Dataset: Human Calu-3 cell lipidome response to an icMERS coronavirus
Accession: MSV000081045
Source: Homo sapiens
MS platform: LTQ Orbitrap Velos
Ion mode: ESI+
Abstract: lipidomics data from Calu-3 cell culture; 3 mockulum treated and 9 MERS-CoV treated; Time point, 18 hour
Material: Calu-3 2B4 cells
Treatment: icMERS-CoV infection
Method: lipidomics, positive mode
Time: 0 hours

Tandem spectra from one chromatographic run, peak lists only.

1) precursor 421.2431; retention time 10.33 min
Mass,Rel. Int.
319.2204,100.0
337.1924,23.3
375.3050,10.0
376.3200,55.4

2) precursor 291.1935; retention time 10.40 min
Mass,Rel. Int.
123.1004,16.0
127.1318,3.3
137.0678,5.0
148.9933,7.8
151.0736,22.6
153.1409,4.3
163.1550,6.7
165.0975,7.7
169.0986,14.6
175.0096,12.2
179.0986,7.0
187.1133,4.3
189.1230,5.0
190.1039,15.2
191.1324,7.5
195.0419,4.5
203.1569,5.0
207.0828,35.3
209.1350,3.8
215.1096,4.1
217.1518,6.9
229.1570,8.3
231.0692,10.8
232.0760,5.2
233.1190,11.6
234.0518,8.2
235.1723,7.3
245.2525,10.4
247.0258,8.6
248.0701,4.7
249.1494,12.6
255.2303,8.4
263.1894,6.9
272.2130,3.0
273.1264,100.0
274.1243,6.3

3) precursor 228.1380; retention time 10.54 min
Mass,Rel. Int.
86.0860,11.5
96.0294,7.2
99.9704,6.9
101.0182,6.5
102.0881,7.9
109.1082,3.1
111.1073,4.2
112.1029,3.1
114.0484,7.4
121.1107,6.1
122.0436,6.0
127.0790,4.3
128.1514,55.9
130.0693,7.7
150.1182,14.7
165.0076,11.7
168.1576,22.8
169.0491,4.7
170.1406,46.5
171.0943,3.2
175.1471,35.7
179.0702,9.1
183.1998,5.4
186.1745,15.7
186.8680,7.8
192.1974,22.0
193.2395,29.7
200.1189,14.5
201.1611,6.9
210.2451,100.0
211.2176,63.1

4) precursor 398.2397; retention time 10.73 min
Mass,Rel. Int.
122.9510,3.9
165.2067,3.8
170.1572,4.9
171.0874,5.1
182.0088,4.1
183.1623,5.1
204.1633,3.9
209.9575,4.7
224.8084,4.7
239.0582,33.9
252.2177,6.3
258.1284,4.1
267.1813,3.6
275.8670,5.7
280.3029,5.0
294.2572,6.9
298.3016,6.1
306.1969,6.5
321.0978,6.2
322.8461,3.6
324.2234,5.3
325.3474,5.5
335.2715,10.9
336.2041,4.5
338.3278,11.8
339.2548,9.2
340.2951,9.5
346.6828,3.6
355.1072,4.4
362.2680,4.0
363.1878,6.2
379.2881,4.6
380.2451,49.9
381.3043,29.2
389.8152,11.7
398.2447,100.0

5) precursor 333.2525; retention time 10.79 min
Mass,Rel. Int.
147.1239,4.0
149.0643,10.5
153.0709,6.1
180.8978,10.7
193.0314,3.8
209.2066,3.3
211.1232,6.3
215.1826,3.1
221.0167,5.3
247.2880,3.8
249.2065,3.9
250.1423,23.7
255.2040,4.2
257.2175,6.2
259.2203,16.6
261.2690,3.8
273.2353,16.6
275.1958,11.1
277.1906,34.3
291.3441,6.8
297.3232,9.1
315.2799,100.0
316.2068,4.1

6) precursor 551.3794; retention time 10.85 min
Mass,Rel. Int.
141.9965,9.6
160.0439,15.3
392.2809,100.0
493.3761,5.3
495.3737,6.4
533.2878,34.3
534.3334,6.4
543.2195,3.7

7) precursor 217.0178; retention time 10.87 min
Mass,Rel. Int.
94.9691,4.6
114.9844,9.1
121.1427,5.6
133.0427,12.2
135.1386,9.3
147.1143,10.5
149.1721,6.1
155.0645,68.6
156.0681,3.9
157.1284,77.8
158.0264,14.7
159.1297,3.9
173.0913,57.2
176.0232,46.3
188.0481,7.5
189.1193,18.1
190.1827,5.8
199.1353,100.0

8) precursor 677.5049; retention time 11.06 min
Mass,Rel. Int.
426.3938,6.2
473.5178,5.8
474.4784,20.0
491.5742,3.1
538.4481,100.0
556.5135,6.5
564.3955,4.7
565.4597,45.3
572.6160,18.0
587.6080,3.9
630.6705,12.8
643.7344,16.8
645.6340,19.4
659.5613,4.3

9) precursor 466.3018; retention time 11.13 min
Mass,Rel. Int.
104.1068,12.8
128.9534,13.1
184.0733,19.2
235.1178,6.4
236.1260,6.4
253.1301,5.0
291.1941,100.0
319.1743,4.6
321.1475,8.3
337.1856,10.8
375.2514,30.8

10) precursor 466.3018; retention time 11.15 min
Mass,Rel. Int.
128.8845,3.1
319.2166,32.9
337.2005,4.5
421.2141,100.0
448.1916,12.2
449.3503,3.7

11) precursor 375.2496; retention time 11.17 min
Mass,Rel. Int.
171.1743,4.4
209.0220,27.0
217.0495,4.3
235.1772,5.7
237.1644,6.7
249.2241,4.7
255.2280,17.6
259.2182,37.9
263.0785,7.1
274.0995,80.3
275.0789,8.7
290.0512,16.7
291.1061,96.5
292.2757,19.4
293.1843,100.0
301.2182,5.5
302.1556,60.8
315.1017,43.0
316.1795,5.6
317.1470,24.9
318.2529,22.1
319.2908,10.9
321.2058,6.4
329.2523,10.7
330.2520,8.1
331.3702,10.2
332.1568,5.9
333.1539,9.3
339.3798,7.6
345.3552,4.7
347.2814,7.0
357.2134,81.6
358.2362,79.1
360.2989,4.5
366.7983,8.8
375.2485,61.1

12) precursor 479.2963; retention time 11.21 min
Mass,Rel. Int.
207.0107,14.3
229.2078,7.6
261.2543,8.3
265.1340,11.5
271.1975,7.2
291.2665,7.5
297.2613,7.6
321.2307,37.1
322.3204,9.3
325.3806,17.7
335.2934,9.6
339.2430,7.4
341.3723,7.2
347.2811,9.1
361.3134,21.7
367.3618,100.0
379.2979,17.0
380.4292,9.2
392.3571,72.6
394.9546,6.9
399.4333,7.2
402.3501,8.5
405.4476,12.2
415.2615,9.5
419.3605,52.5
421.3161,37.3
434.4308,11.8
435.2781,12.4
437.3060,7.1
438.4181,7.6
443.3924,12.5
453.0511,6.6
460.6549,24.1
461.3378,92.2
462.3840,42.8
470.5301,12.1

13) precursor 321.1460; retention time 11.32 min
Mass,Rel. Int.
123.1137,5.6
149.0799,6.2
151.1025,4.3
167.0972,5.2
195.1914,6.3
205.1850,3.3
223.2770,3.5
233.1194,3.1
235.1007,59.6
237.2025,3.4
243.2101,3.5
245.2405,4.8
247.2626,3.1
261.2512,7.0
263.1978,13.8
265.1809,5.3
275.2964,7.2
277.3302,5.4
279.1903,4.2
285.2574,11.3
302.2475,6.3
303.3087,100.0
304.2500,4.9

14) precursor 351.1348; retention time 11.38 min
Mass,Rel. Int.
115.0395,3.1
123.1114,4.1
138.0963,15.7
149.0575,4.2
185.1308,11.5
195.1324,8.9
219.1916,3.9
223.0964,3.3
229.1250,5.8
237.1828,7.4
249.2492,5.1
255.1250,4.0
263.2704,4.8
268.9986,4.5
277.1286,3.2
279.3291,5.6
290.3004,4.5
291.1699,8.0
293.2299,19.9
295.2577,6.0
305.3434,15.2
307.2217,5.5
315.2774,5.9
323.3084,3.1
333.1865,100.0
334.0552,8.7

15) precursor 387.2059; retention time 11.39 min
Mass,Rel. Int.
114.9744,27.6
128.9533,100.0
164.9207,30.6
284.9406,27.8
303.1818,67.9
343.1884,88.9

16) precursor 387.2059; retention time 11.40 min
Mass,Rel. Int.
105.0488,11.0
151.0751,8.8
181.1017,19.7
191.2161,12.0
197.2144,9.6
215.1861,7.9
217.1307,17.3
218.0392,11.1
219.0036,11.9
221.1973,9.9
239.1048,6.7
243.2088,6.7
251.1579,6.4
253.2921,9.6
255.2852,17.4
265.1094,9.1
275.1880,7.6
285.1460,14.0
287.1469,9.6
300.7952,7.2
303.2498,42.7
305.1001,10.6
308.9987,6.5
313.2104,10.1
327.1781,15.1
328.1500,6.7
329.2166,28.0
331.3071,38.5
341.3274,26.1
343.2294,39.7
345.2042,13.5
351.3018,7.6
359.2661,12.7
368.6950,29.6
369.3556,100.0
370.2787,13.4

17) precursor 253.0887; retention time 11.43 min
Mass,Rel. Int.
59.0307,7.2
123.0635,4.6
125.0658,6.2
137.0974,3.7
138.0824,3.1
139.0467,3.6
141.0546,5.6
150.9357,4.0
153.1313,4.0
175.0088,3.7
177.1559,4.9
193.0008,20.2
194.9940,19.2
196.1764,9.8
197.1433,7.5
207.2152,14.8
211.0164,19.2
217.1664,25.7
221.1167,10.1
235.1365,100.0
236.1489,6.0

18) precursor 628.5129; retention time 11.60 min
Mass,Rel. Int.
140.0171,4.6
377.1969,3.9
474.4517,4.6
489.3902,30.5
490.4607,4.4
515.4549,6.4
516.4147,100.0
517.4380,15.1
611.4631,5.1

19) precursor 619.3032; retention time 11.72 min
Mass,Rel. Int.
321.1328,100.0
322.2017,19.7
534.3484,4.6
559.4174,3.6
601.3724,12.0
602.5120,6.2

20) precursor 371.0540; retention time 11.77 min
Mass,Rel. Int.
111.0620,4.3
128.9438,19.9
147.0233,5.2
177.1931,6.9
191.1020,4.5
195.0753,19.9
201.1761,3.6
207.0947,4.0
209.2677,5.2
231.2167,3.5
241.1466,10.0
251.2730,3.6
255.1779,9.5
259.2334,29.2
267.2808,3.8
268.3311,21.7
269.0329,9.0
283.2168,6.2
286.8363,15.4
295.0213,10.0
297.2918,6.0
308.9695,3.2
310.3407,9.6
311.1951,29.2
312.1715,5.2
313.2408,6.1
315.2098,3.2
325.2096,14.2
327.2618,7.4
329.0950,100.0
339.2263,9.9
343.4180,4.0
352.3721,19.9
353.2115,83.7
354.3297,10.0
355.1440,26.6

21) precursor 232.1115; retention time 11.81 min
Mass,Rel. Int.
133.0652,0.6
147.0803,1.2
161.0962,1.5
174.1275,1.3
175.1117,2.8
176.1157,1.3
189.1272,2.0
190.1318,0.7
203.1423,0.8
232.1122,100.0

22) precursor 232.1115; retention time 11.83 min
Mass,Rel. Int.
95.0762,6.3
107.0851,4.0
122.0360,5.9
135.1665,4.3
136.0281,15.6
145.1603,3.6
149.1548,13.4
149.9722,15.7
161.1526,42.5
162.1771,9.1
172.1273,18.0
174.1447,46.0
176.1362,38.0
189.1726,11.0
190.1416,29.1
197.1595,5.4
213.1966,7.5
214.1339,100.0
215.1807,20.7

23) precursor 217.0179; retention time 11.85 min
Mass,Rel. Int.
95.0469,31.7
107.1075,8.7
111.0610,8.7
114.0988,3.0
115.0218,6.3
121.0716,7.8
133.0266,9.2
135.0260,10.6
147.0659,13.6
154.9853,70.2
155.8049,7.2
156.9801,75.5
158.0357,14.4
161.0793,20.0
173.0120,59.5
175.0959,23.7
176.0109,48.2
189.2008,21.4
199.0423,100.0

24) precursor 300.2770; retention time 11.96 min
Mass,Rel. Int.
140.1435,39.0
141.1469,1.2
178.0946,1.9
263.7332,20.0
264.2333,2.1
291.7642,1.9
300.2764,100.0

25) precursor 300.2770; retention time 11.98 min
Mass,Rel. Int.
140.0308,100.0
141.1042,9.2
178.1410,5.1
199.0662,3.4
240.2109,3.0
244.1352,8.3
263.8615,69.7
282.2757,25.5
283.2304,17.1
292.0069,18.5

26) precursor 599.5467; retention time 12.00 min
Mass,Rel. Int.
139.9199,6.4
321.2554,5.5
323.1593,6.3
348.2892,9.0
460.4855,73.1
461.4990,16.6
486.5380,13.8
487.5019,100.0
488.5466,21.3
581.4816,13.1
582.5280,6.3

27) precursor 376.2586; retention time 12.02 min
Mass,Rel. Int.
109.0618,3.4
123.1127,3.2
149.1177,3.9
151.1713,3.1
175.1289,3.6
177.1190,3.2
209.1138,6.2
210.2002,3.7
235.0902,5.7
237.2695,3.2
251.2402,4.8
255.1974,3.6
275.1541,7.6
276.1159,3.2
289.2812,7.9
292.1979,28.9
293.1601,67.7
294.2373,18.7
297.2252,4.8
301.2898,4.3
302.2513,17.7
303.2938,20.1
306.2083,3.0
307.3181,8.4
317.1859,10.3
319.3059,14.9
321.1832,4.7
331.3192,6.3
332.2358,3.2
333.3155,3.4
335.2188,8.0
341.3321,6.9
358.3422,31.6
359.2401,100.0
360.3598,8.2

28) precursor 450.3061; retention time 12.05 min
Mass,Rel. Int.
128.8732,3.0
245.0477,3.0
348.2876,9.3
349.2964,6.3
368.0450,4.4
388.9297,3.4
390.3328,10.5
391.3413,12.3
392.2496,100.0
394.1912,5.4
406.7986,3.7
415.3248,4.1
418.3052,3.1
419.3233,3.6
432.3833,41.8
433.3077,10.3
441.4809,13.1

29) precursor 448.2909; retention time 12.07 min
Mass,Rel. Int.
363.0842,3.5
364.2408,32.7
390.2667,100.0
391.0196,4.0
392.3727,7.2
430.3385,13.5
431.1960,5.5
432.2027,4.9

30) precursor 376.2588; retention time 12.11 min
Mass,Rel. Int.
209.1173,7.1
275.1843,6.6
288.0970,4.3
292.2040,89.9
293.2433,75.3
294.2226,9.0
302.1559,42.9
303.2500,11.1
304.3006,3.4
306.2331,32.1
316.2268,6.4
317.1830,5.2
319.2841,3.6
334.2782,5.2
348.3272,5.2
357.3183,7.8
358.2881,100.0
359.2431,25.2

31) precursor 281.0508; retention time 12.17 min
Mass,Rel. Int.
123.0427,8.7
127.0553,3.9
139.1045,3.7
151.0920,3.7
161.1419,4.3
169.1439,3.9
181.0941,3.5
207.1616,3.8
221.1541,11.5
223.2576,7.0
224.1695,5.5
225.1516,3.9
235.1944,3.1
245.1972,34.0
263.1540,100.0
264.2985,7.3

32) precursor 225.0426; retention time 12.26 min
Mass,Rel. Int.
95.0489,5.6
97.0388,5.1
105.0303,14.6
109.0492,3.7
123.1063,15.5
128.9533,3.1
137.1113,5.9
140.9852,7.2
151.0944,15.6
155.0629,5.1
165.1391,16.9
167.1237,5.7
169.1288,9.8
179.1691,23.7
182.1456,5.7
183.7813,3.7
189.1105,6.7
197.1876,5.2
206.0938,5.7
207.1464,95.0
208.0480,7.2
209.0190,100.0
211.0254,22.0

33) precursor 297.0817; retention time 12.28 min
Mass,Rel. Int.
113.0130,6.1
127.0660,6.4
135.0420,8.3
149.0761,3.1
193.1414,3.3
195.0424,3.4
233.1828,3.8
237.1353,4.1
239.1958,4.1
251.2534,5.1
255.1903,4.5
261.3139,10.7
269.1858,4.3
279.2098,100.0
280.2654,9.2
281.0398,64.9

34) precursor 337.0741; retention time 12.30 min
Mass,Rel. Int.
109.0715,4.7
149.0955,4.5
151.1635,7.1
155.1313,6.0
163.1115,3.2
179.1431,5.2
181.1041,3.6
205.1853,4.5
209.2286,4.4
215.1536,5.8
219.0357,5.2
221.2305,10.0
223.1748,4.0
231.1185,4.4
233.2727,3.5
249.2312,5.8
253.2078,3.5
259.1167,6.5
263.1929,4.0
275.2440,4.8
277.1679,8.2
279.2220,5.7
281.2055,7.9
291.2327,6.5
292.0972,3.3
293.1277,5.2
295.2358,10.3
301.2804,19.6
308.2939,4.3
309.3061,6.9
319.1954,100.0

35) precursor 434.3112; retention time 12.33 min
Mass,Rel. Int.
98.9841,17.5
128.9537,19.7
140.1433,47.8
144.9573,4.7
164.1146,5.2
171.1371,6.1
191.1445,5.3
244.0469,5.7
295.3515,6.0
320.0586,5.3
349.1781,100.0
376.2648,16.2
406.8289,4.9
412.6714,6.1

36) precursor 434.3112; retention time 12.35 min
Mass,Rel. Int.
111.0771,3.4
139.0055,3.4
140.0458,7.3
171.1339,6.9
224.2166,5.0
231.1605,3.9
293.0942,5.5
294.3397,6.5
319.2751,5.4
321.2429,14.8
322.2897,8.0
323.0403,36.7
324.8820,8.4
327.2010,6.5
332.1448,4.1
333.2812,6.3
346.7835,3.4
349.2231,100.0
350.2821,24.3
351.6957,4.2
353.0613,3.6
374.2802,17.0
376.3143,76.6
378.3203,6.6
388.1389,6.0
389.1876,5.3
400.3855,3.7
403.2908,5.6
406.4106,4.3
416.3699,50.8
417.3832,40.6
425.7617,3.7

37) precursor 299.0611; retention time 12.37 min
Mass,Rel. Int.
97.0908,3.1
99.0737,7.9
123.0423,4.6
135.0103,80.9
139.0227,5.7
149.1881,6.4
155.1164,10.6
167.0045,7.2
177.0718,17.1
181.1920,5.5
189.0735,3.8
193.1421,4.1
197.1378,20.5
199.0989,100.0
211.2310,5.7
215.1839,35.1
225.2452,16.7
226.2125,4.9
229.2647,3.7
239.1615,31.2
241.0074,12.8
243.2141,25.3
253.2243,7.1
255.0681,7.6
257.2509,6.7
263.2629,7.2
271.2686,31.8
281.2384,83.6
282.2600,13.8
283.1364,15.0

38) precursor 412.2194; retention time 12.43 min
Mass,Rel. Int.
257.0898,3.4
313.1524,20.2
355.1501,100.0
356.1581,77.4
369.2155,5.4
412.2205,73.3

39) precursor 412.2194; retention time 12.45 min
Mass,Rel. Int.
313.2044,9.1
355.2232,34.3
356.2147,100.0
357.3042,4.7
369.2734,12.1
394.3305,6.0
395.3402,8.3

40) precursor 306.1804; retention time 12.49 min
Mass,Rel. Int.
111.0795,3.0
123.1046,3.8
135.1425,6.1
139.0609,10.3
164.1290,6.0
179.0465,3.9
183.2060,7.6
184.0426,6.6
185.1080,3.0
195.1939,4.5
206.1901,3.3
219.2453,14.2
221.0695,6.0
222.1270,42.0
223.0976,100.0
224.1042,7.9
230.1856,3.1
231.1627,4.0
232.1981,3.8
233.1837,10.6
237.0151,3.5
241.2743,4.8
246.0833,22.4
247.2000,3.5
248.1442,3.3
249.1987,3.9
250.2155,23.5
264.2138,7.6
265.0956,3.9
288.2705,72.1
289.2111,23.6
291.3521,3.1
297.8710,9.0
